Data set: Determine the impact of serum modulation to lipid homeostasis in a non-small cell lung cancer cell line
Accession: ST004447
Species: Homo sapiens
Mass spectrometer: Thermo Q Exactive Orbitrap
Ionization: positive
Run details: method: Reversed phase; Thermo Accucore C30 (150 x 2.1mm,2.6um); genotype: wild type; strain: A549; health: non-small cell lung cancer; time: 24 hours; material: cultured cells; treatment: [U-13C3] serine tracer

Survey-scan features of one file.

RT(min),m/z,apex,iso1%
2.45,550.322,1.9e5,-
2.45,388.269,1.8e5,-
2.45,343.151,1.5e5,-
2.45,516.317,1.5e5,-
2.45,499.230,1.5e5,-
2.45,351.215,1.4e5,-
2.45,274.201,1.4e5,-
2.45,288.217,1.3e5,-
2.45,527.225,1.3e5,-
2.45,309.206,1.1e5,-
2.45,383.242,1.1e5,-
2.45,387.178,1.1e5,-
2.45,442.280,9.8e4,-
2.45,429.152,9.8e4,-
2.46,476.285,5.2e5,-
2.46,434.275,4.1e5,-
2.46,355.151,2.6e5,-
2.46,374.253,2.5e5,-
2.46,425.193,1.9e5,-
2.46,423.178,1.9e5,-
2.46,343.210,1.7e5,-
2.46,520.311,1.6e5,-
2.46,355.211,1.6e5,-
2.46,369.226,1.5e5,-
2.46,377.262,1.4e5,-
2.46,400.269,1.4e5,-
2.46,485.214,1.2e5,-
2.46,287.185,1.2e5,-
2.46,339.216,1.1e5,-
2.46,513.246,1.1e5,-
2.46,403.252,8.9e4,-
2.47,415.173,4.8e5,-
2.47,378.248,3.3e5,-
2.47,348.238,2.1e5,-
2.47,474.306,2.0e5,-
2.47,241.107,1.0e5,-
2.47,555.257,8.9e4,-
2.47,339.157,8.6e4,-
2.47,213.148,8.5e4,-
2.48,253.144,1.9e5,-
2.48,327.216,1.2e5,-
2.48,458.311,9.1e4,-
2.48,265.180,9.0e4,-
2.49,239.164,1.1e5,-
2.49,606.348,8.0e4,-
2.49,247.169,7.7e4,-
2.50,299.148,1.4e5,-
2.51,471.199,2.9e5,-
2.51,318.227,2.0e5,-
2.51,330.227,1.9e5,-
2.51,392.264,1.4e5,-
2.51,407.240,8.4e4,-
2.51,341.232,7.8e4,-
2.51,427.209,7.7e4,-
2.52,406.243,5.2e5,15
2.52,404.264,4.1e5,-
2.52,393.286,3.5e5,-
2.52,311.185,2.4e5,-
2.52,458.274,1.8e5,-
2.52,362.253,1.6e5,-
2.53,379.215,2.8e5,-
2.53,325.201,2.3e5,-
2.53,418.280,2.2e5,-
2.53,429.188,1.9e5,-
2.53,321.168,1.0e5,-
2.53,235.169,7.7e4,-
2.54,492.280,4.0e5,-
2.54,228.196,2.1e5,-
2.55,386.253,2.2e5,-
2.55,331.190,1.3e5,-
2.55,456.295,9.4e4,-
2.55,353.172,7.9e4,-
2.56,402.285,1.2e5,-
2.56,255.195,9.5e4,-
2.57,332.243,1.6e5,-
2.57,273.170,1.2e5,-
2.57,299.149,1.0e5,-
2.58,504.316,1.4e5,-
2.58,488.322,9.2e4,-
2.59,295.190,1.7e5,-
2.59,513.210,1.6e5,-
2.59,530.332,9.8e4,-
2.59,406.280,9.7e4,-
2.59,358.259,9.1e4,-
2.61,237.185,1.2e5,-
2.64,432.295,1.2e5,-
2.66,376.269,8.6e4,-
2.66,446.311,8.1e4,-
2.67,275.277,3.0e5,-
2.67,462.306,1.3e5,-
2.70,313.237,9.0e4,-
2.71,285.290,6.0e5,15
2.74,330.264,8.4e4,-
2.83,230.248,4.4e5,-
2.83,240.232,3.5e5,14
2.83,346.259,9.5e4,-
2.84,343.295,3.6e5,-
2.86,290.269,1.2e5,-
2.89,295.227,1.1e5,-
2.90,301.285,2.5e5,-
